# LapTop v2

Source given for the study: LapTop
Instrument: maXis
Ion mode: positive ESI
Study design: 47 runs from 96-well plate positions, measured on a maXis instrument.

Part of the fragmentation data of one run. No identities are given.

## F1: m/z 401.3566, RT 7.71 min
mz <- c(95.087, 107.094, 143.083, 157.101, 159.116, 163.147, 171.121, 175.111, 365.322, 383.331)
intensity <- c(53, 62, 58, 78, 58, 55, 50, 100, 56, 72)

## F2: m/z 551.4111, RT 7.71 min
mz <- c(209.077, 211.090, 212.100, 218.273, 293.173, 307.183, 315.221, 341.306, 507.129, 549.374)
intensity <- c(9, 16, 11, 8, 8, 10, 8, 9, 9, 100)

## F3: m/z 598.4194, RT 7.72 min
mz <- c(261.147, 333.206, 344.175, 538.389, 559.433, 595.425, 596.398, 596.439, 596.492, 596.905)
intensity <- c(35, 29, 28, 29, 29, 100, 42, 44, 50, 27)

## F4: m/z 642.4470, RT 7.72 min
mz <- c(313.274, 317.171, 318.178, 319.180, 363.176, 477.314, 638.451, 639.447, 640.430, 640.465)
intensity <- c(26, 100, 30, 22, 21, 21, 18, 62, 32, 28)

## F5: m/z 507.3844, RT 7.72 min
mz <- c(107.084, 137.064, 143.006, 147.835, 195.103, 229.146, 250.151, 299.285, 501.801, 505.349)
intensity <- c(26, 25, 25, 23, 53, 39, 24, 25, 23, 100)

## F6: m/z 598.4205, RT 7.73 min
mz <- c(133.082, 275.160, 329.250, 467.544, 502.322, 533.374, 595.422, 596.417, 596.428, 596.851)
intensity <- c(30, 30, 27, 23, 25, 23, 100, 59, 50, 23)

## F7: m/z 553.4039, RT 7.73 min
mz <- c(211.092, 245.139, 267.123, 268.120, 341.301, 342.310, 415.275, 550.383, 551.029, 551.392)
intensity <- c(7, 2, 4, 3, 3, 2, 2, 12, 3, 100)

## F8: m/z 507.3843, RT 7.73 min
mz <- c(117.071, 137.100, 195.098, 251.125, 252.124, 313.278, 441.297, 465.324, 504.334, 505.364)
intensity <- c(19, 20, 27, 19, 29, 19, 27, 20, 25, 100)

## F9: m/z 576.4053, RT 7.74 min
mz <- c(233.076, 291.191, 317.174, 318.167, 378.319, 507.369, 507.461, 508.364, 573.377, 574.385)
intensity <- c(53, 21, 22, 28, 21, 24, 20, 25, 100, 85)

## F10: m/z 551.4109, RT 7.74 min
mz <- c(209.078, 211.093, 212.094, 265.103, 267.121, 341.302, 367.339, 415.273, 548.389, 549.377)
intensity <- c(18, 17, 7, 10, 16, 13, 6, 11, 6, 100)

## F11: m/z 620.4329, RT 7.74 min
mz <- c(151.152, 190.164, 335.193, 361.194, 415.278, 443.333, 550.363, 554.374, 617.419, 618.421)
intensity <- c(15, 15, 14, 16, 26, 15, 16, 20, 100, 93)

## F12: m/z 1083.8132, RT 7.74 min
mz <- c(489.361, 549.383, 551.393, 552.397, 553.402, 573.376, 589.398, 589.445, 650.450, 1081.658)
intensity <- c(16, 18, 100, 45, 20, 25, 16, 15, 14, 14)

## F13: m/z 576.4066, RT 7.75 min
mz <- c(233.073, 289.104, 329.245, 333.168, 507.363, 537.344, 573.374, 573.410, 573.420, 574.380)
intensity <- c(29, 23, 20, 18, 22, 22, 100, 81, 50, 48)

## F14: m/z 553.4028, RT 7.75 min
mz <- c(211.092, 267.121, 550.354, 550.389, 551.392)
intensity <- c(5, 4, 2, 3, 100)

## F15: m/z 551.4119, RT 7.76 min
mz <- c(171.104, 184.122, 211.093, 341.296, 341.318, 433.823, 484.140, 508.348, 531.343, 549.376)
intensity <- c(11, 11, 37, 13, 16, 12, 11, 15, 12, 100)

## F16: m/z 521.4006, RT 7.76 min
mz <- c(109.098, 147.077, 161.097, 170.114, 209.115, 265.132, 266.140, 314.289, 448.176, 519.364)
intensity <- c(16, 16, 16, 15, 75, 24, 17, 17, 17, 100)

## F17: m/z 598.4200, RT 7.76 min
mz <- c(149.093, 169.125, 173.152, 212.094, 341.176, 404.378, 533.379, 555.367, 595.424, 596.421)
intensity <- c(34, 35, 30, 34, 30, 30, 37, 32, 100, 64)

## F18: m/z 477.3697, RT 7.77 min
mz <- c(94.076, 126.061, 153.056, 166.105, 171.076, 305.184, 365.195, 417.298, 475.343, 475.377)
intensity <- c(56, 58, 100, 57, 77, 69, 81, 64, 93, 74)

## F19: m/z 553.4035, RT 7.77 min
mz <- c(551.390)
intensity <- c(100)

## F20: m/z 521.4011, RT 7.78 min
mz <- c(119.084, 198.810, 199.026, 209.115, 239.116, 265.139, 403.306, 419.317, 428.941, 519.362)
intensity <- c(17, 14, 15, 48, 13, 16, 15, 13, 15, 100)

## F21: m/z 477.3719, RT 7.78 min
mz <- c(214.202, 246.881, 249.149, 294.259, 349.274, 366.193, 413.271, 474.375, 475.315, 475.341)
intensity <- c(33, 34, 44, 33, 38, 100, 34, 66, 35, 77)

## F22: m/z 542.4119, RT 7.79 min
mz <- c(173.152, 200.958, 289.140, 313.202, 317.171, 369.261, 371.241, 429.278, 540.349, 542.406)
intensity <- c(85, 36, 40, 29, 29, 48, 38, 34, 35, 100)

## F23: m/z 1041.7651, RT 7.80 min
mz <- c(158.965, 226.953, 266.141, 490.370, 531.368, 533.374, 577.416, 608.392, 617.423, 1039.709)
intensity <- c(100, 80, 54, 52, 54, 68, 78, 55, 49, 64)

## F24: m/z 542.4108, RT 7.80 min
mz <- c(173.153, 185.135, 214.154, 231.209, 317.173, 510.341, 510.850, 511.355, 539.391, 542.405)
intensity <- c(49, 38, 31, 31, 28, 93, 42, 23, 37, 100)

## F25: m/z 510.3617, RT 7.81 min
mz <- c(109.099, 133.086, 217.125, 302.216, 441.328, 445.334, 467.345, 468.344, 507.365, 508.367)
intensity <- c(47, 29, 29, 31, 37, 44, 72, 64, 100, 91)

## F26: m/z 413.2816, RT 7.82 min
mz <- c(129.082, 160.076, 171.005, 171.023, 189.016, 207.933, 301.138, 302.145, 411.325, 411.352)
intensity <- c(9, 12, 9, 13, 31, 8, 100, 35, 20, 10)

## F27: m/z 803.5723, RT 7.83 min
mz <- c(189.014, 301.140, 302.144, 413.266, 414.270, 415.270)
intensity <- c(4, 12, 2, 100, 20, 6)

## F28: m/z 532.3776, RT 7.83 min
mz <- c(249.106, 277.144, 383.328, 465.366, 489.329, 495.308, 529.395, 530.380, 530.395, 530.409)
intensity <- c(44, 46, 41, 36, 100, 36, 67, 36, 50, 35)

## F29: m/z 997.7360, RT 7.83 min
mz <- c(226.956, 445.284, 455.236, 467.351, 489.345, 533.383, 534.378, 535.393, 551.381, 613.406)
intensity <- c(49, 44, 46, 100, 48, 65, 49, 46, 62, 54)

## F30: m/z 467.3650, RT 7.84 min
mz <- c(131.098, 143.089, 163.875, 215.038, 227.181, 240.123, 281.166, 305.155, 347.323, 465.359)
intensity <- c(49, 45, 39, 46, 40, 47, 41, 44, 39, 100)

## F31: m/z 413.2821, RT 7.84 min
mz <- c(95.087, 160.192, 171.009, 189.020, 190.024, 202.173, 217.093, 301.138, 302.146, 411.342)
intensity <- c(18, 18, 26, 32, 22, 20, 23, 100, 26, 97)

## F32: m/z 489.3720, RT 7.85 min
mz <- c(177.197, 201.068, 215.012, 221.937, 231.110, 233.115, 234.117, 235.130, 239.106, 485.349)
intensity <- c(4, 4, 4, 4, 5, 100, 14, 10, 5, 4)

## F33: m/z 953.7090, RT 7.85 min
mz <- c(233.115, 234.118, 429.297, 477.358, 484.363, 489.356, 490.355, 505.381, 573.349, 951.656)
intensity <- c(100, 19, 32, 36, 18, 70, 28, 16, 32, 18)

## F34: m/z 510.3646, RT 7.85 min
mz <- c(207.102, 268.162, 412.383, 429.295, 443.306, 467.346, 468.355, 507.373, 508.373, 508.389)
intensity <- c(11, 12, 12, 14, 21, 100, 22, 35, 30, 19)

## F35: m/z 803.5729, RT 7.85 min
mz <- c(233.115, 307.149, 317.165, 411.335, 413.266, 414.269, 501.273, 519.316, 799.497, 801.544)
intensity <- c(26, 23, 23, 20, 100, 45, 24, 20, 21, 73)

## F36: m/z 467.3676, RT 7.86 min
mz <- c(122.063, 159.845, 197.093, 235.133, 261.130, 279.166, 287.153, 430.368, 465.229, 465.358)
intensity <- c(80, 69, 64, 69, 72, 90, 75, 100, 69, 77)

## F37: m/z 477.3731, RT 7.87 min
mz <- c(241.039, 324.016, 355.273, 366.134, 377.256, 399.892, 445.347, 475.307, 475.373, 475.422)
intensity <- c(32, 33, 33, 31, 33, 31, 35, 31, 100, 31)

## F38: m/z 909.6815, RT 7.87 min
mz <- c(226.949, 287.136, 477.354, 523.389, 589.445, 613.370, 897.415, 906.606, 906.652, 907.623)
intensity <- c(39, 43, 60, 57, 39, 38, 42, 100, 39, 96)

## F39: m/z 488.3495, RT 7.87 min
mz <- c(99.044, 190.787, 233.115, 234.116, 235.128, 235.153, 237.922, 391.333, 402.134, 486.375)
intensity <- c(2, 2, 100, 12, 6, 3, 2, 3, 2, 2)

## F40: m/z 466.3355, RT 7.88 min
mz <- c(111.075, 139.080, 153.126, 167.142, 249.275, 294.785, 427.476, 439.362, 448.142, 463.346)
intensity <- c(50, 56, 72, 58, 52, 55, 48, 47, 47, 100)

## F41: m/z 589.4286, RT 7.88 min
mz <- c(163.070, 263.159, 265.142, 287.163, 315.165, 333.167, 334.170, 335.174, 587.395, 587.433)
intensity <- c(14, 14, 15, 15, 12, 100, 17, 21, 31, 48)

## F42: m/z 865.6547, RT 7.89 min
mz <- c(191.103, 255.161, 477.353, 533.394, 569.345, 861.523, 861.603, 862.561, 862.609, 863.576)
intensity <- c(57, 58, 92, 36, 42, 34, 37, 56, 53, 100)

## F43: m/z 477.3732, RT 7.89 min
mz <- c(119.089, 123.040, 160.106, 233.150, 300.880, 349.970, 381.276, 430.343, 444.302, 475.373)
intensity <- c(88, 73, 71, 64, 64, 73, 76, 73, 77, 100)

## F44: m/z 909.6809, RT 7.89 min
mz <- c(266.131, 285.162, 477.230, 572.361, 614.395, 729.518, 905.635, 906.624, 907.608, 907.658)
intensity <- c(59, 49, 59, 53, 62, 53, 67, 65, 97, 100)

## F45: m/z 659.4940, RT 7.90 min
mz <- c(317.174, 349.200, 351.176, 407.247, 601.463, 655.474, 656.422, 656.477, 657.422, 657.477)
intensity <- c(91, 46, 39, 42, 68, 42, 36, 62, 50, 100)

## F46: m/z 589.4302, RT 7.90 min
mz <- c(307.189, 331.142, 331.193, 333.167, 334.163, 334.188, 335.220, 553.374, 587.385, 587.431)
intensity <- c(32, 28, 29, 100, 29, 43, 35, 33, 85, 91)

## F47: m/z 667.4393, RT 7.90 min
mz <- c(177.014, 339.175, 431.304, 599.426, 600.431, 621.405, 663.443, 663.494, 664.476, 665.489)
intensity <- c(11, 14, 12, 100, 17, 22, 12, 15, 28, 53)

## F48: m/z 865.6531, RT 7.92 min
mz <- c(311.156, 334.214, 438.229, 477.353, 478.351, 579.381, 611.395, 861.565, 862.651, 863.590)
intensity <- c(34, 41, 39, 40, 40, 42, 40, 49, 38, 100)

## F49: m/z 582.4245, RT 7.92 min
mz <- c(321.251, 422.352, 502.754, 515.383, 517.386, 552.412, 562.673, 579.421, 580.399, 580.441)
intensity <- c(24, 23, 23, 53, 26, 26, 23, 100, 32, 31)

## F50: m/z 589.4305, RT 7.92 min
mz <- c(233.114, 243.137, 273.148, 307.200, 331.148, 333.170, 334.167, 335.180, 587.387, 587.431)
intensity <- c(16, 19, 25, 21, 30, 100, 55, 32, 53, 47)

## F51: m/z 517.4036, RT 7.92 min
mz <- c(106.082, 212.999, 233.115, 234.123, 251.171, 261.146, 262.149, 263.156, 363.233, 515.390)
intensity <- c(5, 4, 14, 5, 4, 100, 23, 7, 4, 4)

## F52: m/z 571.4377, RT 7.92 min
mz <- c(161.888, 193.082, 201.173, 234.085, 280.270, 317.174, 350.301, 512.391, 513.412, 569.406)
intensity <- c(20, 19, 23, 22, 20, 35, 21, 20, 100, 52)

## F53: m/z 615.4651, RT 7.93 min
mz <- c(317.175, 333.169, 335.189, 361.195, 557.443, 582.407, 582.903, 583.404, 612.453, 613.451)
intensity <- c(42, 46, 28, 35, 28, 40, 46, 31, 100, 52)

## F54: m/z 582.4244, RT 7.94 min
mz <- c(161.132, 233.112, 517.345, 517.388, 579.419, 579.528, 580.424, 580.901)
intensity <- c(43, 46, 47, 43, 100, 50, 68, 42)

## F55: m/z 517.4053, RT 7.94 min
mz <- c(95.048, 98.955, 135.121, 173.854, 233.113, 248.092, 261.147, 262.150, 381.109, 515.370)
intensity <- c(2, 2, 3, 3, 6, 2, 100, 24, 2, 4)

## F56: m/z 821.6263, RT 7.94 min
mz <- c(225.103, 265.139, 365.135, 445.304, 563.356, 633.442, 817.562, 818.545, 818.601, 819.579)
intensity <- c(40, 34, 42, 33, 39, 35, 47, 52, 84, 100)

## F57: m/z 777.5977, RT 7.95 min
mz <- c(113.094, 211.095, 418.223, 519.289, 641.484, 645.375, 733.573, 774.075, 774.524, 775.542)
intensity <- c(13, 17, 13, 25, 19, 14, 13, 13, 37, 100)

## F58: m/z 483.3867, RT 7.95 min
mz <- c(98.979, 137.066, 177.086, 216.104, 217.054, 221.108, 231.101, 247.126, 415.288, 481.370)
intensity <- c(59, 75, 63, 63, 57, 67, 68, 58, 66, 100)

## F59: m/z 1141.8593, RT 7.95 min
mz <- c(226.952, 416.293, 547.340, 576.374, 598.243, 604.400, 632.425, 633.428, 667.397, 681.475)
intensity <- c(100, 50, 50, 50, 50, 50, 50, 62, 55, 62)

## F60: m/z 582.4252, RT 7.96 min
mz <- c(579.410)
intensity <- c(100)
